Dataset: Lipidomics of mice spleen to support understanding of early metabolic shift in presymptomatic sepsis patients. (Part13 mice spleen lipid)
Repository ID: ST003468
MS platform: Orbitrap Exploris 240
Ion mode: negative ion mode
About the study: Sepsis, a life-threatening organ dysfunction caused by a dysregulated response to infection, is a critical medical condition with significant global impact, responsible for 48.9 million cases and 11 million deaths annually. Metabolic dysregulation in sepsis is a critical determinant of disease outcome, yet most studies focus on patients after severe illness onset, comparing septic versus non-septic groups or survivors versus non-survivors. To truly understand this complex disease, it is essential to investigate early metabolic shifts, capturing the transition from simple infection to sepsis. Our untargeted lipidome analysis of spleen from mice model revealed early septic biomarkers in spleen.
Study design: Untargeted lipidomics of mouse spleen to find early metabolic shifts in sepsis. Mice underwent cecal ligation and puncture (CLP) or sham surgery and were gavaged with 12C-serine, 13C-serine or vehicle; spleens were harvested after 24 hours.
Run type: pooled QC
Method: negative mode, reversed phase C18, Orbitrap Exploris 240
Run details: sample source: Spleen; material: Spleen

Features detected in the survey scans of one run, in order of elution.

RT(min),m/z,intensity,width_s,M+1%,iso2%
4.93,806.134,1.8e6,6,55,45
4.93,879.041,8.1e5,6,76,77
4.93,788.147,5.8e5,5,-,-
4.93,890.072,5.0e5,5,42,-
4.93,815.140,3.5e5,5,81,-
4.93,447.064,3.4e5,10,-,-
4.93,977.017,3.0e5,5,-,-
4.93,923.034,2.8e5,9,-,-
4.95,877.112,1.3e6,6,79,78
4.95,849.112,1.2e6,5,-,-
4.95,850.113,1.1e6,4,67,48
4.95,845.532,7.5e5,5,65,-
4.95,903.979,4.6e5,6,61,-
4.95,445.084,4.0e5,14,-,-
4.95,976.020,3.0e5,5,-,-
4.96,914.009,2.6e6,6,66,97
4.96,924.037,2.1e6,6,81,-
4.96,869.010,8.0e5,6,-,-
4.96,938.090,6.6e5,5,59,65
4.96,906.981,5.1e5,5,78,-
4.96,820.141,3.9e5,10,74,-
4.96,948.118,3.2e5,7,-,-
4.96,975.022,2.9e5,7,-,-
4.97,699.185,7.5e5,5,66,39
4.97,655.066,5.3e5,5,50,53
4.97,729.086,4.0e5,7,-,-
4.98,908.023,2.6e5,5,-,-
5.00,819.066,2.6e5,10,-,-
5.01,794.171,6.2e5,4,-,-
5.01,920.031,3.5e5,7,64,-
5.01,878.161,3.1e5,14,23,-
5.02,793.171,4.7e5,3,-,-
5.02,739.156,2.7e5,5,54,64
5.04,848.056,6.1e5,7,77,94
5.04,829.134,5.7e5,9,70,67
5.04,858.086,5.1e5,10,78,70
5.04,579.070,4.7e5,10,49,35
5.08,940.162,2.8e5,6,-,-
5.09,1007.149,3.5e5,6,82,77
5.09,939.162,2.7e5,6,-,-
5.10,893.155,1.2e6,6,74,75
5.10,917.098,5.8e5,5,72,-
5.10,929.969,3.7e5,5,69,55
5.10,922.078,3.7e5,7,75,-
5.10,939.997,3.5e5,5,48,-
5.10,927.971,3.0e5,5,69,-
5.11,803.105,2.5e6,5,76,61
5.11,849.111,1.7e6,5,78,64
5.11,919.082,5.4e5,5,78,68
5.11,820.150,4.4e5,5,45,-
5.11,839.083,4.0e5,5,73,93
5.11,937.999,3.0e5,5,79,-
5.11,1016.119,2.7e5,5,89,94
5.12,817.157,1.5e6,6,79,64
5.12,999.129,1.3e6,6,84,81
5.12,728.108,1.1e6,7,73,45
5.12,727.110,8.5e5,9,-,-
5.12,991.098,4.0e5,5,61,42
5.12,863.073,3.4e5,5,62,56
5.12,989.099,2.7e5,5,91,-
5.13,821.533,1.3e6,6,51,14
5.13,745.117,1.2e6,7,71,65
5.13,669.123,7.0e5,13,62,-
5.13,718.048,4.9e5,8,35,-
5.13,1067.114,4.4e5,7,96,98
5.13,860.131,3.0e5,9,78,44
5.14,788.074,8.3e5,5,51,68
5.14,655.065,5.1e5,8,62,-
5.14,767.173,3.4e5,5,54,-
5.14,716.174,3.2e5,5,69,53
5.14,709.181,2.9e5,8,54,-
5.15,715.055,1.7e6,8,-,-
5.15,653.180,1.0e6,5,-,-
5.15,769.146,9.3e5,5,62,54
5.15,654.181,7.0e5,5,48,27
5.15,256.955,4.8e5,20,-,-
5.15,689.156,4.2e5,6,66,82
5.15,623.168,4.0e5,7,-,-
5.15,798.102,3.7e5,5,64,45
5.15,774.066,3.5e5,7,-,-
5.15,731.106,2.8e5,7,39,-
5.16,724.083,2.5e6,7,54,37
5.16,716.052,2.1e6,8,46,-
5.16,795.518,2.0e6,5,45,14
5.16,704.026,1.5e6,8,-,-
5.16,461.116,1.5e6,7,36,24
5.16,579.161,8.9e5,5,46,30
5.16,738.135,6.9e5,7,57,46
5.16,748.115,3.7e5,8,50,-
5.16,533.156,3.5e5,7,45,25
5.16,219.845,3.2e5,16,-,-
5.16,679.045,3.1e5,7,48,59
5.16,662.084,3.1e5,7,67,44
5.16,624.168,2.8e5,6,60,-
5.17,667.135,1.1e6,8,55,-
5.17,916.007,6.0e5,5,62,47
5.17,924.057,5.5e5,7,73,110
5.17,800.142,4.6e5,10,-,-
5.17,818.066,4.4e5,8,66,75
5.17,732.176,2.9e5,6,49,-
5.17,657.065,2.8e5,7,-,-
5.17,221.025,2.8e5,17,-,-
5.18,706.023,1.6e6,8,45,37
5.18,409.311,1.6e6,5,32,-
5.18,859.132,7.3e5,10,-,-
5.18,210.950,5.7e5,16,-,-
5.18,764.037,5.6e5,8,60,62
5.18,371.066,5.3e5,12,-,-
5.18,914.009,4.9e5,6,79,-
5.18,801.140,4.7e5,8,-,-
5.18,934.082,4.5e5,5,61,69
5.18,881.518,3.1e5,5,65,-
5.18,808.037,2.7e5,8,56,99
5.20,705.026,8.4e5,8,-,-
5.20,977.170,6.1e5,6,92,76
5.20,998.094,5.3e5,5,51,41
5.20,997.096,4.9e5,5,-,-
5.20,996.095,4.7e5,6,-,-
5.20,769.502,3.5e5,5,44,-
5.21,949.163,3.3e5,7,87,58
5.21,871.143,3.1e5,7,58,-
5.24,755.114,9.9e5,3,65,53
5.24,829.115,6.5e5,3,71,-
5.24,840.008,6.3e5,3,53,-
5.24,850.038,3.0e5,5,-,-
5.24,848.039,2.6e5,3,-,-
5.25,838.011,5.3e5,3,63,-
5.26,831.112,1.2e6,9,-,-
5.26,595.100,6.1e5,6,-,-
5.28,811.128,2.4e6,6,60,39
5.28,930.013,5.6e5,7,-,-
5.28,866.006,5.3e5,6,-,-
5.28,656.088,4.8e5,5,-,-
5.28,894.009,4.0e5,6,79,-
5.28,902.032,3.8e5,6,-,-
5.28,781.066,2.8e5,6,-,-
5.29,203.087,1.7e6,6,-,-
5.29,837.031,1.3e6,6,43,-
5.29,815.141,1.1e6,6,-,-
5.29,816.143,1.1e6,6,73,38
5.29,891.009,6.9e5,6,47,59
5.29,845.061,6.6e5,5,-,-
5.29,849.110,6.2e5,6,68,51
5.29,841.031,5.2e5,5,-,-
5.29,867.007,5.0e5,6,-,-
5.29,828.095,4.1e5,5,-,-
5.29,984.959,3.5e5,6,-,-
5.29,1013.087,3.0e5,7,-,-
5.30,833.035,2.8e6,7,73,83
5.30,744.251,1.0e6,4,-,-
5.30,746.223,9.9e5,5,-,-
5.30,203.074,7.3e5,6,-,-
5.30,903.033,4.6e5,6,-,-
5.30,657.085,4.5e5,3,-,-
5.30,901.039,3.5e5,7,-,-
5.30,940.040,3.0e5,6,-,-
5.31,802.121,8.7e5,7,-,-
5.31,744.027,8.2e5,5,-,-
5.31,804.121,7.7e5,6,48,-
5.31,846.062,5.8e5,5,80,63
5.31,928.012,4.5e5,6,64,-
5.31,201.071,3.7e5,6,-,-
5.31,828.152,3.6e5,6,-,-
5.33,864.103,9.3e5,7,30,-
5.33,843.064,6.1e5,6,72,-
5.33,884.025,5.7e5,4,-,-
5.34,810.132,1.7e6,8,-,-
5.34,876.038,6.7e5,7,55,-
5.34,917.022,2.8e5,7,63,-
5.35,904.113,4.2e5,5,-,-
5.35,919.025,4.1e5,2,-,-
5.35,916.021,2.7e5,2,-,-
5.36,799.140,7.2e5,5,68,55
5.36,745.550,4.6e5,7,-,-
5.36,935.081,3.7e5,5,-,-
5.37,806.497,1.1e6,7,62,-
5.37,926.054,7.7e5,6,-,-
5.37,810.035,4.1e5,5,52,-
5.37,934.080,3.4e5,5,-,-
5.37,808.036,3.3e5,5,64,-
5.38,924.056,7.0e5,7,-,-
5.38,906.131,3.6e5,6,-,-
5.38,949.161,3.4e5,6,93,67
5.40,898.559,8.1e5,6,59,18
5.40,927.054,4.2e5,6,58,-
5.40,907.130,3.8e5,5,-,-
5.41,729.178,2.0e6,18,71,54
5.41,1030.047,1.6e6,6,62,43
5.41,812.041,8.4e5,8,65,-
5.41,655.066,7.6e5,5,-,-
5.41,816.038,6.4e5,8,-,-
5.41,656.068,5.8e5,5,67,30
5.41,925.058,5.6e5,6,-,-
5.41,827.226,3.7e5,7,71,49
5.41,728.108,3.6e5,4,51,29
5.41,952.141,3.2e5,6,-,-
5.41,846.154,3.1e5,8,54,74
5.41,727.108,3.1e5,6,-,-
5.41,857.181,2.7e5,7,78,-
5.42,297.047,2.5e6,5,-,-
5.42,1007.148,2.5e6,6,86,93
5.42,931.130,2.5e6,6,58,44
5.42,956.152,2.4e6,6,88,73
5.42,875.149,2.4e6,6,80,64
5.42,930.132,2.0e6,6,-,-
5.42,823.071,1.8e6,8,-,-
5.42,842.128,1.7e6,6,69,50
5.42,1020.018,1.4e6,6,75,51
5.42,1018.020,1.2e6,6,84,-
5.42,741.213,1.0e6,5,58,-
5.42,1038.078,5.9e5,7,80,64
5.42,983.052,5.7e5,5,66,80
5.42,1448.331,5.4e5,5,100,-
5.42,1419.378,4.9e5,5,133,-
5.42,863.159,4.2e5,6,67,52
5.42,835.166,4.1e5,5,52,49
5.42,225.025,3.9e5,6,-,-
5.42,299.043,3.8e5,5,-,-
5.42,507.121,3.7e5,12,-,-
5.42,819.158,3.2e5,6,-,-
5.42,1430.271,3.2e5,6,68,79
5.42,953.211,3.0e5,5,66,78
5.42,874.051,2.7e5,8,61,-
5.42,856.181,2.6e5,6,-,-
5.43,929.132,2.1e6,6,-,-
5.43,939.160,1.5e6,5,91,81
5.43,1028.049,1.4e6,8,91,-
5.43,371.066,1.0e6,5,27,19
5.43,785.180,8.8e5,7,65,50
5.43,1438.302,6.3e5,6,128,-
5.43,298.047,5.2e5,5,-,-
5.43,224.028,5.0e5,6,-,-
5.44,832.099,2.7e6,8,76,79
5.44,849.112,1.2e6,6,82,76
5.44,882.058,4.7e5,6,87,-
5.44,793.171,4.0e5,5,73,88
5.44,817.037,3.1e5,8,-,-
5.46,822.070,2.8e6,8,-,-
5.46,814.041,1.0e6,8,66,-
5.46,836.094,5.7e5,8,-,-
5.46,1443.299,3.8e5,6,68,39
5.49,818.069,3.3e5,6,74,94
5.50,884.054,6.8e5,29,-,-
5.53,893.088,8.2e5,12,-,-
5.53,902.113,6.8e5,10,84,69
5.53,1068.116,2.7e5,7,-,-
5.54,953.122,1.4e6,6,93,90
5.54,894.085,1.1e6,12,59,41
5.54,744.171,8.8e5,7,46,-
5.54,832.513,5.6e5,8,50,18
5.54,876.039,5.4e5,7,69,-
5.54,928.014,5.3e5,6,82,91
5.54,744.227,4.2e5,6,-,-
5.54,745.225,3.2e5,5,-,-
5.54,925.505,2.6e5,6,55,-
5.55,833.035,1.8e6,6,66,85
5.55,671.099,1.0e6,5,59,49
5.55,653.088,6.1e5,5,62,51
5.55,843.067,4.3e5,5,60,-
5.55,802.124,2.7e5,6,-,-
5.55,999.131,2.6e5,15,82,-
5.56,1487.286,1.3e6,5,114,-
5.56,815.138,9.7e5,5,70,55
5.56,811.128,8.3e5,6,60,42
5.56,938.043,4.3e5,5,76,63
5.56,901.038,4.2e5,6,58,78
5.56,909.089,3.3e5,5,65,49
5.56,841.033,2.9e5,4,-,-
5.57,831.112,6.6e5,7,-,-
5.57,886.054,4.9e5,28,56,-
5.57,891.009,4.2e5,6,63,109
5.57,798.529,3.8e5,7,65,-
5.57,866.007,3.3e5,5,78,-
5.63,885.054,4.7e5,28,-,-
5.64,897.085,2.6e5,18,65,31
5.65,882.056,4.9e5,12,-,-
5.65,885.196,2.8e5,5,88,83
5.66,1020.018,2.1e6,6,63,56
5.66,755.133,3.0e5,6,68,-
5.67,1038.078,2.0e6,6,93,72
5.67,929.132,1.5e6,9,89,-
5.67,1018.020,1.5e6,7,87,-
5.68,956.154,2.6e6,6,78,75
5.68,1007.148,2.6e6,8,80,-
5.68,849.111,1.1e6,6,83,65
5.68,932.131,1.1e6,10,-,-
5.68,983.051,8.9e5,6,79,102
5.68,965.156,3.5e5,5,85,66
5.68,1066.026,3.5e5,6,75,54
5.68,988.047,3.0e5,6,-,-
5.69,1055.129,5.6e5,6,97,66
5.69,219.845,3.1e5,29,-,-
5.70,883.534,2.7e6,6,50,15
5.70,206.973,1.6e6,44,7,-
5.70,256.955,4.3e5,34,-,-
5.71,210.950,4.9e5,36,-,-
5.73,874.560,1.1e6,14,-,-
5.73,833.518,3.5e5,7,57,-
5.74,782.497,1.4e6,7,49,15
5.74,868.003,7.6e5,7,70,-
5.74,806.139,4.2e5,3,-,-
5.74,807.137,3.7e5,5,-,-
5.74,760.492,3.0e5,5,52,-
5.75,857.132,1.9e6,6,73,-
5.75,848.040,1.5e6,6,66,91
5.75,779.116,1.2e6,5,74,88
5.75,838.011,1.2e6,7,71,-
5.75,870.001,8.6e5,6,65,-
5.75,858.069,6.4e5,6,31,39
5.75,862.105,5.6e5,7,63,30
5.75,793.136,4.9e5,5,45,-
5.75,808.135,3.6e5,5,58,31
5.75,821.533,2.7e5,7,48,-
5.76,840.009,1.4e6,7,56,47
5.76,824.544,1.1e6,11,51,14
5.76,919.074,7.1e5,6,87,66
5.76,875.563,5.8e5,13,-,-
5.76,801.119,5.2e5,6,81,-
5.76,937.998,4.4e5,6,82,106
5.76,810.508,4.2e5,7,57,17
5.76,653.088,3.3e5,5,67,-
5.76,948.025,2.9e5,6,89,58
5.76,829.981,2.8e5,7,50,81
5.77,817.158,2.8e6,5,77,65
5.77,727.108,1.3e6,5,70,49
5.77,979.130,1.0e6,5,77,71
5.77,655.067,9.8e5,5,56,46
5.77,774.529,6.3e5,8,45,-
5.77,880.153,6.2e5,6,85,85
5.77,951.136,3.3e5,5,-,-
5.77,749.114,2.9e5,6,39,-
5.78,747.115,1.5e6,4,-,-
5.78,952.051,8.2e5,6,87,102
5.78,853.135,7.3e5,5,77,96
5.78,944.020,6.5e5,5,74,66
5.78,962.080,4.1e5,6,71,104
5.78,942.024,4.1e5,5,91,-
5.78,242.943,4.0e5,77,-,-
5.78,990.028,3.2e5,5,83,67
5.81,952.139,5.3e5,8,-,-
5.82,935.125,8.7e5,9,-,-
5.82,878.145,5.3e5,6,-,-
5.82,1027.055,2.9e5,6,-,-
5.82,595.100,2.6e5,6,61,44
5.83,965.157,5.4e5,6,84,71
5.83,1055.130,4.5e5,6,79,68
5.83,1066.029,4.0e5,5,87,56
5.85,1018.020,2.8e6,7,98,-
5.85,1038.078,2.5e6,7,87,75
5.85,849.111,2.3e6,6,70,72
5.85,983.051,1.1e6,6,85,108
5.85,821.114,7.9e5,5,68,58
5.85,731.065,4.1e5,6,67,42
5.85,983.126,3.5e5,15,64,37
5.85,1080.034,3.2e5,6,64,-
5.85,1065.030,3.1e5,6,-,-
5.85,1054.131,2.9e5,6,-,-
5.85,1052.054,2.7e5,6,67,42
5.86,877.146,1.0e6,8,-,-
5.86,936.124,5.0e5,9,65,-
5.86,733.549,3.3e5,6,42,-
5.86,1026.056,2.9e5,7,-,-
5.89,778.045,1.7e6,6,62,102
5.89,788.073,1.6e6,6,61,72
5.89,782.041,7.6e5,6,46,25
5.89,768.016,4.1e5,5,58,-
5.89,741.154,3.9e5,5,73,-
5.90,892.085,1.1e6,7,64,-
5.90,798.102,6.2e5,6,64,47
5.90,770.013,5.3e5,5,66,53
5.90,883.059,4.4e5,18,-,-
5.91,808.513,5.8e5,11,55,-
5.91,895.088,4.7e5,6,-,-
5.91,902.112,4.2e5,7,-,-
5.92,859.533,6.1e5,7,48,16
5.93,758.498,6.0e5,7,50,-
5.94,904.114,4.2e5,11,-,-
5.94,905.976,3.6e5,8,-,-
5.94,249.978,2.7e5,15,-,-
5.95,888.062,2.3e6,9,-,-
5.95,909.088,4.6e5,7,-,-
5.95,893.009,4.5e5,7,-,-
5.95,877.039,3.1e5,8,-,-
5.95,744.052,2.9e5,8,-,-
5.95,916.012,2.8e5,8,-,-
5.95,915.015,2.7e5,8,-,-
5.97,905.112,6.6e5,7,65,52
5.97,816.141,6.5e5,7,78,-
5.97,653.088,6.0e5,7,61,55
5.97,938.043,2.7e5,7,-,-
5.97,865.105,2.7e5,6,41,-
5.98,802.122,6.5e5,8,-,-
5.98,790.182,4.9e5,3,-,-
5.98,891.010,3.8e5,7,-,-
5.98,939.043,2.7e5,6,62,-
5.98,903.979,2.6e5,8,67,-
5.99,671.099,1.6e6,6,54,37
5.99,890.061,1.4e6,7,41,-
5.99,833.034,8.2e5,6,74,89
5.99,811.128,8.0e5,5,55,42
